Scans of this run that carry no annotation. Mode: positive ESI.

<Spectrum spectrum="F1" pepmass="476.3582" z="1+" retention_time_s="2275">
<mz>149.012 167.028 221.169 224.964 239.014 295.160 299.019 313.031 369.149 381.391</mz>
<rel>50 49 69 94 100 67 86 17 70 23</rel>
</Spectrum>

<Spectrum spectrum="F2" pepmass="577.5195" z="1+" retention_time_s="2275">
<mz>67.011 68.964 71.011 81.072 83.085 95.019 97.099 109.060 559.499 577.527</mz>
<rel>5 7 7 14 11 19 9 8 5 100</rel>
</Spectrum>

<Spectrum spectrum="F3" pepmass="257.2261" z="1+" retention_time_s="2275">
<mz>54.912 57.004 68.993 71.002 95.066 108.027 109.087 133.105 159.115 183.104</mz>
<rel>34 100 43 41 36 47 30 32 41 49</rel>
</Spectrum>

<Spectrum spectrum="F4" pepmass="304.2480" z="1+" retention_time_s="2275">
<mz>54.923 69.029 81.038 99.024 111.118 113.053 117.055 143.113 214.992 287.101</mz>
<rel>6 45 6 11 100 17 7 6 9 6</rel>
</Spectrum>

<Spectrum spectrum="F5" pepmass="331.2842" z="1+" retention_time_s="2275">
<mz>54.929 56.955 70.968 85.084 95.093 98.977 229.034 257.193 270.979 313.235</mz>
<rel>10 11 17 11 18 100 20 11 14 10</rel>
</Spectrum>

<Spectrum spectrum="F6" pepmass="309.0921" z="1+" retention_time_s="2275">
<mz>56.943 58.973 81.024 83.101 95.131 109.135 117.007 123.010 137.140 267.058</mz>
<rel>16 100 5 4 6 7 9 34 5 4</rel>
</Spectrum>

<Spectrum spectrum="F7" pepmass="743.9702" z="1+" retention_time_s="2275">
<mz>184.026 412.834 427.692 454.795 469.823 496.772 511.798 525.902 538.924 620.916</mz>
<rel>20 30 28 52 27 55 75 21 81 100</rel>
</Spectrum>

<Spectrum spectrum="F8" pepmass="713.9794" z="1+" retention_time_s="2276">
<mz>354.655 382.837 424.775 466.869 481.814 508.934 512.770 540.872 576.926 604.012</mz>
<rel>23 77 75 69 35 100 54 42 56 43</rel>
</Spectrum>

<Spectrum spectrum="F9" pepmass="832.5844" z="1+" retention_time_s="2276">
<mz>86.087 146.913 184.031 298.883 355.016 358.904 627.512 649.575 773.583 832.595</mz>
<rel>12 18 55 6 17 4 11 100 34 36</rel>
</Spectrum>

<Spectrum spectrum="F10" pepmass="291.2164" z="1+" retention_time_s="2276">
<mz>56.908 58.900 95.015 105.052 108.967 121.104 179.069 197.067 249.207 273.176</mz>
<rel>85 22 21 29 22 100 21 30 24 32</rel>
</Spectrum>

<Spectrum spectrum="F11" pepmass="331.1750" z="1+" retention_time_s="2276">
<mz>56.981 72.938 81.097 95.050 99.074 108.099 148.983 228.982 271.261 313.172</mz>
<rel>7 8 14 7 100 8 8 14 12 10</rel>
</Spectrum>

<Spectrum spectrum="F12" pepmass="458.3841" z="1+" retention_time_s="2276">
<mz>88.115 109.121 127.111 139.045 152.927 181.087 199.177 203.210 308.301 416.491</mz>
<rel>24 22 91 13 13 44 13 66 100 10</rel>
</Spectrum>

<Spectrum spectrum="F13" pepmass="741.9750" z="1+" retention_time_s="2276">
<mz>183.932 184.930 424.668 466.650 508.820 509.451 523.427 535.919 536.325 617.875</mz>
<rel>100 58 42 24 56 26 26 40 30 41</rel>
</Spectrum>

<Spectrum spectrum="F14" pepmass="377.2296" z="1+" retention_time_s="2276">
<mz>56.987 74.053 102.114 105.002 174.821 179.088 334.085 335.032 335.335 336.217</mz>
<rel>19 14 82 32 13 16 13 15 13 100</rel>
</Spectrum>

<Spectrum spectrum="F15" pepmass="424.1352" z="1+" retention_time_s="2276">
<mz>54.913 57.085 89.077 99.070 202.184 352.104 353.782 381.810 406.454 407.444</mz>
<rel>4 7 7 100 4 7 44 6 5 6</rel>
</Spectrum>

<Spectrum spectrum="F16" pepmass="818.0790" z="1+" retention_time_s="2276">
<mz>85.120 95.031 184.047 185.071 468.783 510.867 520.520 522.554 552.893 600.684</mz>
<rel>9 10 100 11 11 10 9 18 17 9</rel>
</Spectrum>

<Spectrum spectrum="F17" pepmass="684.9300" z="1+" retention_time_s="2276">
<mz>225.036 284.960 355.111 355.992 359.117 359.986 429.099 429.946 518.925 553.023</mz>
<rel>24 16 68 49 100 87 25 61 23 29</rel>
</Spectrum>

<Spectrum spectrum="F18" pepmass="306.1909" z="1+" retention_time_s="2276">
<mz>57.079 72.948 85.037 99.028 113.069 133.017 149.071 260.248 264.147 288.028</mz>
<rel>19 20 12 100 11 13 10 16 11 9</rel>
</Spectrum>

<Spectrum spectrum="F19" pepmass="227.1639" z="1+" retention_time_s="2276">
<mz>54.982 56.951 69.043 73.037 83.061 95.081 100.089 107.047 121.160 209.143</mz>
<rel>100 6 4 16 45 5 9 4 4 8</rel>
</Spectrum>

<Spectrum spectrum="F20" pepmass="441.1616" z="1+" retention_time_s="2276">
<mz>88.095 99.091 99.986 159.072 353.193 357.884 371.331 371.861 382.215 399.655</mz>
<rel>19 93 43 22 32 31 33 100 29 22</rel>
</Spectrum>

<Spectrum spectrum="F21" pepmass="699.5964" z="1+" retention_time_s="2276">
<mz>71.028 104.999 148.952 221.074 225.015 239.058 239.968 295.071 298.977 299.985</mz>
<rel>43 75 46 61 87 100 79 44 56 52</rel>
</Spectrum>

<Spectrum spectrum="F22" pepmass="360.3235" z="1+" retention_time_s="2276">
<mz>72.916 81.059 105.016 123.047 128.993 149.001 185.139 193.177 249.066 343.339</mz>
<rel>41 41 41 55 100 43 51 47 40 40</rel>
</Spectrum>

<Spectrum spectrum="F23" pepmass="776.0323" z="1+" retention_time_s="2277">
<mz>384.662 426.840 468.795 483.882 510.882 514.820 542.911 579.000 606.011 715.934</mz>
<rel>40 65 50 26 100 54 44 54 34 54</rel>
</Spectrum>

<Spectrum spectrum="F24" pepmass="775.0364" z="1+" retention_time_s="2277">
<mz>184.088 314.257 315.251 425.845 468.031 509.946 513.834 541.832 577.960 605.057</mz>
<rel>12 58 100 17 11 30 16 15 16 14</rel>
</Spectrum>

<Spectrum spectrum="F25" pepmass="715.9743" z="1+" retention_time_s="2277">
<mz>385.005 426.807 441.778 468.862 483.882 510.937 514.850 542.899 578.981 605.959</mz>
<rel>39 89 35 69 38 100 49 40 68 49</rel>
</Spectrum>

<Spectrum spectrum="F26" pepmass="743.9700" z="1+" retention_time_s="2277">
<mz>184.076 286.342 414.880 429.928 456.840 471.651 513.887 540.933 621.913 622.975</mz>
<rel>33 100 11 9 11 11 28 42 9 25</rel>
</Spectrum>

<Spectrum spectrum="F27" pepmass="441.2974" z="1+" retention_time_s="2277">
<mz>95.086 99.053 109.067 111.133 135.022 158.979 180.973 265.274 352.087 381.250</mz>
<rel>4 100 7 5 4 11 10 5 34 13</rel>
</Spectrum>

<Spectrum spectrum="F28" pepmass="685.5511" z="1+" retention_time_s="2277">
<mz>184.124 221.066 224.922 356.089 358.759 359.148 359.908 429.026 430.238 570.627</mz>
<rel>8 8 8 10 8 14 22 8 8 100</rel>
</Spectrum>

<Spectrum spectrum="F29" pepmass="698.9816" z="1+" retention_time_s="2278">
<mz>221.062 222.076 225.105 238.985 239.970 295.029 299.061 300.016 369.083 635.085</mz>
<rel>72 51 70 100 42 75 43 47 50 60</rel>
</Spectrum>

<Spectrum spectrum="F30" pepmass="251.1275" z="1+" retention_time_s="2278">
<mz>56.968 59.007 80.970 95.015 98.959 120.009 148.908 153.063 176.981 233.158</mz>
<rel>16 100 4 13 27 9 20 7 4 14</rel>
</Spectrum>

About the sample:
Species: Homo sapiens
Acquired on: Orbitrap Eclipse
This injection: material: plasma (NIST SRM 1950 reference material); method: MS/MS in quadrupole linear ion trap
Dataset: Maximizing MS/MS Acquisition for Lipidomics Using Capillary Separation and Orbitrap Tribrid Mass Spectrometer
